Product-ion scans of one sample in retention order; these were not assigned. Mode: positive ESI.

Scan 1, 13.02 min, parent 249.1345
81.031 9
81.067 4
83.049 100
85.065 5
93.069 5
95.013 29
105.068 7
107.048 4
109.066 7
119.085 5
121.099 7
133.064 7
151.076 38
152.078 5

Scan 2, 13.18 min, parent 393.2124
95.047 10
123.077 4
133.098 12
161.097 3
175.144 6
191.139 5
201.125 5
219.138 7
237.147 4
255.149 4
297.171 5
302.185 5
376.256 100
377.262 39

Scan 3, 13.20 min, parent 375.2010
83.049 69
95.049 100
113.096 14
191.142 28
201.126 55
269.182 23
292.198 23
293.182 17
297.178 18
302.178 26
315.200 24
316.197 15
333.214 16
375.205 16

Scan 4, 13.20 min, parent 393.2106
95.048 22
133.099 17
175.144 14
191.143 31
192.141 13
201.124 30
202.126 13
219.141 30
237.150 15
251.165 12
297.173 33
376.257 100
377.258 35
377.343 11

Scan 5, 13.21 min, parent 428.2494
95.049 82
113.097 51
133.099 21
175.150 36
191.145 67
201.124 100
202.128 23
203.146 24
219.138 57
237.147 34
269.187 24
297.173 55
315.193 28
375.218 49

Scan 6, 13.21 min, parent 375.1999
83.049 61
84.051 10
95.048 100
95.081 14
119.089 11
133.100 11
177.126 11
191.139 16
192.144 11
201.129 73
202.135 10
297.188 18
302.187 11
315.192 35

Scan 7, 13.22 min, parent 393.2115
95.049 57
119.084 12
133.098 31
173.130 13
175.145 25
191.145 50
201.127 58
219.136 56
247.130 12
255.163 15
297.165 36
298.164 17
376.259 100
377.270 24

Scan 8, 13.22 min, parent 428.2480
95.049 63
95.084 21
113.095 48
133.104 21
175.147 39
191.143 55
201.125 100
202.129 23
219.137 38
237.146 26
297.171 64
315.194 47
333.208 21
375.216 51

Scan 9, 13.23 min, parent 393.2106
95.047 57
119.087 32
133.101 51
175.147 39
191.143 91
201.126 76
209.152 28
219.139 80
255.161 31
297.168 49
298.172 19
315.191 19
376.262 100
377.258 37

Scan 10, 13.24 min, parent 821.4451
113.096 21
175.149 11
201.128 8
203.142 11
297.174 50
298.176 8
309.167 16
315.190 24
333.207 17
357.204 16
375.217 100
376.219 24
393.227 45
394.234 10

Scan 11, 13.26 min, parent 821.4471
113.095 29
201.127 14
265.139 10
297.175 44
298.176 12
309.171 20
315.191 23
323.190 9
333.203 29
357.210 15
375.215 100
376.220 34
393.223 56
394.232 13

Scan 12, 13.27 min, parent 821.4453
113.098 19
201.129 11
281.169 10
297.175 62
298.170 10
309.171 24
315.189 35
323.186 9
333.202 29
357.208 18
375.213 100
376.213 25
393.230 42
394.233 8

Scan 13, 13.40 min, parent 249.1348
81.068 10
83.048 73
85.064 19
91.054 8
93.070 18
95.011 100
95.082 8
96.015 11
99.042 24
105.076 15
107.047 8
121.099 30
151.076 12
165.092 13

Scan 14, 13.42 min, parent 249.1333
71.049 8
83.049 46
85.065 18
91.058 20
93.069 11
95.013 100
95.084 8
99.045 28
105.068 24
119.085 17
121.100 25
129.070 10
143.085 8
165.093 16

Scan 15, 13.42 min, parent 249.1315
83.048 64
84.050 9
85.063 25
91.057 15
93.070 20
95.013 100
95.087 13
99.044 18
105.070 14
121.060 9
121.101 36
143.096 12
157.097 9
165.093 20

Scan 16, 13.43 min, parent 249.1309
67.055 13
79.052 11
83.049 60
85.064 33
91.054 13
93.073 23
95.012 100
95.085 9
99.043 22
107.087 13
119.087 12
121.061 14
121.106 18
123.077 9

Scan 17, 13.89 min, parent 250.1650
83.048 11
85.064 33
91.052 17
93.070 13
95.013 100
99.045 23
105.068 51
119.082 10
121.100 34
131.088 13
133.099 37
147.081 15
165.093 16
215.141 9

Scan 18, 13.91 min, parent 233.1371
69.069 18
79.053 14
91.054 17
92.054 9
95.084 16
105.070 100
106.073 10
119.088 11
121.098 13
131.083 22
133.101 50
145.104 18
177.093 10
187.143 9

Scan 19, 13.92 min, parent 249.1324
83.049 9
85.063 26
93.071 21
95.013 100
99.046 25
105.070 29
119.090 9
121.101 26
131.082 12
133.102 20
145.102 12
147.083 8
165.093 15
167.069 9

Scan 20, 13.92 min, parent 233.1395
69.073 9
79.054 8
91.053 10
93.074 10
95.014 22
95.083 9
105.069 100
106.073 10
107.088 8
131.086 35
133.101 51
135.038 10
145.107 12
187.150 17

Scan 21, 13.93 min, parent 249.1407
71.049 7
83.052 9
85.063 27
91.054 6
93.070 8
95.013 100
96.016 7
99.045 18
105.071 15
121.100 22
133.101 12
145.102 6
165.091 20
177.091 6

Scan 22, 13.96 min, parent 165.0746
67.063 5
71.050 11
79.055 5
91.055 12
95.012 100
96.017 5
99.048 5
105.066 5
109.061 6

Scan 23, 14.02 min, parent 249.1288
71.050 4
77.037 6
83.049 8
85.064 33
93.070 7
95.012 100
96.015 6
99.044 31
105.071 5
107.047 4
121.100 28
149.062 5
165.094 12
167.072 4

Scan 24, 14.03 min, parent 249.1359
71.048 6
83.049 6
85.064 23
93.070 12
95.013 100
99.044 22
105.068 7
109.064 4
121.100 23
122.105 4
147.082 5
149.058 6
165.090 14
167.069 8

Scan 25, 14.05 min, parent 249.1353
79.053 4
81.068 3
83.052 6
85.065 23
93.072 7
95.012 100
96.016 6
99.044 24
105.070 7
121.101 29
122.101 3
147.083 6
165.094 9
167.070 4

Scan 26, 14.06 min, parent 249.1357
71.049 6
79.056 3
83.048 4
85.064 33
93.070 10
95.012 100
96.015 5
99.045 21
105.072 5
121.066 3
121.100 24
122.107 3
165.090 10
167.070 5

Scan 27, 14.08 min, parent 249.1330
71.048 4
79.054 3
83.048 4
85.065 26
93.071 11
95.013 100
96.017 6
99.044 28
105.069 5
121.065 3
121.101 22
147.081 6
165.091 15
167.071 5

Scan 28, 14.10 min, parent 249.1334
71.048 5
79.053 3
83.049 4
85.064 31
93.069 9
95.013 100
96.016 5
99.044 25
105.069 5
121.065 3
121.101 26
147.081 6
165.091 15
167.070 6

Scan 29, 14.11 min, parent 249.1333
71.048 5
79.054 3
83.049 5
85.064 28
93.070 12
95.012 100
96.016 5
99.044 20
105.069 5
121.101 25
147.082 5
149.060 4
165.090 17
167.070 4

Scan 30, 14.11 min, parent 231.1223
77.041 3
79.055 6
81.033 4
81.070 11
91.054 9
93.069 27
95.013 100
105.068 14
109.069 7
119.085 5
121.100 29
122.102 5
128.066 3
145.097 3

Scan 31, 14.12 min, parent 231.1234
77.038 4
79.055 9
81.036 5
81.069 6
91.054 7
93.070 29
95.012 100
96.016 6
105.069 20
109.067 5
119.086 4
121.064 5
121.100 37
155.084 4

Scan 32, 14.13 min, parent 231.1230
77.038 7
79.055 6
81.034 5
81.069 8
91.054 7
93.071 27
95.013 100
96.022 5
105.071 8
109.062 8
119.085 9
121.062 6
121.100 43
147.082 4

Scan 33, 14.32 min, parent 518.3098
93.121 5
104.106 78
105.106 6
105.135 6
184.072 100
185.079 8
335.304 6
441.397 4
500.320 9

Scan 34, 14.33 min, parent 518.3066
86.094 8
104.106 80
184.073 100
184.153 4
185.080 11
500.308 8

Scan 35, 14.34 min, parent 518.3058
86.096 9
104.107 100
109.064 4
184.073 100
185.071 6
279.186 4
500.304 7
500.400 4
501.313 4

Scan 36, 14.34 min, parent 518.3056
86.095 6
104.107 63
105.112 3
133.098 3
184.072 100
185.070 6
258.112 3
308.210 3
325.195 3
335.242 2
500.306 5

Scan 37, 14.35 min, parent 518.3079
86.095 3
104.106 64
105.107 3
125.000 5
184.073 100
185.072 7
335.245 4
500.297 6
502.237 3
502.306 4

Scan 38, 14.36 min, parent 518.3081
86.095 6
104.108 53
105.110 5
107.103 3
184.072 100
185.077 5
258.111 5
441.296 3
500.313 4
501.312 3

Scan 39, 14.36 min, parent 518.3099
67.053 4
86.094 12
87.099 3
104.106 73
105.108 5
184.075 100
185.077 4
258.108 4
500.331 8
501.302 4

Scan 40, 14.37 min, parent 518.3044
86.095 5
104.106 62
184.073 100
185.076 5
197.081 3
441.230 3
500.295 10
501.308 3

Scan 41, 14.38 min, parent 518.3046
86.096 4
104.106 77
105.113 5
107.080 3
184.073 100
185.072 10
240.089 3
258.109 5
335.255 4
460.186 3
500.302 7
501.318 4

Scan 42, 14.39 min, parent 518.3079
86.095 5
104.106 100
105.113 6
125.004 5
149.057 3
184.072 99
185.089 6
258.112 6
500.299 9

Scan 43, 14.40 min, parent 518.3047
83.043 3
86.095 10
86.121 3
104.107 74
105.109 4
125.000 3
184.073 100
184.158 3
185.075 8
186.072 3
335.247 3
359.296 3
500.323 3

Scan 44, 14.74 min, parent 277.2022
67.056 15
77.037 14
79.054 67
81.069 29
83.085 8
91.054 23
93.070 100
95.083 23
105.073 10
107.085 42
121.102 22
133.102 10
135.115 39
149.131 15

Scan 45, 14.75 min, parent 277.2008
67.054 28
69.069 21
77.043 10
79.055 72
81.068 39
91.054 19
93.071 100
95.087 16
105.071 23
107.086 37
119.083 20
121.101 37
135.116 48
136.123 18

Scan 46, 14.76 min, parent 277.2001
67.053 23
69.070 17
79.053 67
81.070 24
91.053 22
93.070 100
94.073 14
95.086 22
107.086 28
109.100 14
119.086 14
121.101 32
135.116 32
149.131 15

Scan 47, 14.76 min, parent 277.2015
67.053 12
69.071 20
79.054 63
81.070 23
91.055 30
93.070 100
95.086 14
105.069 17
107.086 28
109.098 9
121.105 16
133.095 8
135.117 23
149.134 11

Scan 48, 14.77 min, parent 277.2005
67.057 8
69.069 14
77.037 14
79.054 50
81.069 23
91.055 21
93.070 100
95.086 13
105.069 11
107.087 28
119.083 10
121.102 23
135.117 15
149.130 9

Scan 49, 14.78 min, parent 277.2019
67.055 12
77.037 12
79.054 70
81.069 16
91.055 27
93.070 100
94.079 12
95.085 18
105.068 16
107.087 32
109.099 10
121.100 27
135.118 28
149.136 9

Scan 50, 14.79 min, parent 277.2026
67.054 17
69.070 13
77.039 14
79.055 63
81.070 20
91.052 21
93.070 100
95.086 27
105.069 16
107.086 37
109.100 14
121.101 21
133.099 11
135.114 30

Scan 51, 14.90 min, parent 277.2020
67.054 25
69.067 9
77.037 10
79.054 81
81.072 26
91.054 21
93.070 100
95.084 19
105.069 9
107.086 35
109.100 11
119.082 16
121.101 26
135.116 32

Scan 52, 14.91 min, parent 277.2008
67.054 13
69.068 8
79.053 66
80.056 8
81.072 14
83.083 7
91.055 17
93.070 100
95.087 10
105.069 12
107.086 25
109.106 13
121.101 45
135.115 21

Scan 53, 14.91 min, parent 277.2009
67.053 13
69.071 13
79.053 73
80.055 15
81.070 26
91.052 34
93.070 100
95.086 20
105.067 17
107.086 41
109.098 12
119.083 13
121.101 31
135.114 24

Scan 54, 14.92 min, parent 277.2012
67.053 21
69.068 11
77.039 8
79.053 76
81.069 27
91.055 35
92.089 7
93.070 100
95.087 20
105.069 19
107.085 34
109.101 8
121.104 27
135.117 29

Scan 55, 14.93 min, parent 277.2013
67.055 26
69.069 9
77.035 9
79.054 74
81.070 35
91.055 42
93.069 100
105.068 11
107.085 38
109.100 10
119.083 9
121.099 33
122.102 9
135.116 32

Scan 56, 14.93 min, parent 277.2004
67.053 23
69.068 9
79.054 52
81.069 16
91.055 21
93.070 100
95.085 20
105.068 7
107.085 25
109.100 9
119.089 7
121.101 25
133.101 7
135.116 18

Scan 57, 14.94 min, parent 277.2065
67.053 20
77.039 17
79.054 48
81.070 22
83.055 9
93.070 100
94.072 13
95.086 16
105.071 13
107.085 43
109.102 24
119.086 14
121.102 28
135.119 25

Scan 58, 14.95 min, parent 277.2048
67.054 18
69.071 9
77.037 9
79.053 54
81.071 19
91.054 27
93.069 100
95.086 20
107.085 32
119.086 11
121.101 20
133.102 12
135.117 16
136.117 11

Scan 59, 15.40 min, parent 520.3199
86.098 9
104.107 100
114.978 5
123.108 8
147.084 6
184.075 86
258.109 10
502.333 6
502.387 8
518.362 6

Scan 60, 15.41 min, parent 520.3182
86.098 4
104.106 62
184.073 100
185.078 8
227.145 5
258.116 4
502.318 9
503.337 4

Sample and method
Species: Eremophila veronica
Acquired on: micrOTOF-Q II
Sample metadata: material: leaf extract; setting: eremean; phylogenetic clade: h3
Title: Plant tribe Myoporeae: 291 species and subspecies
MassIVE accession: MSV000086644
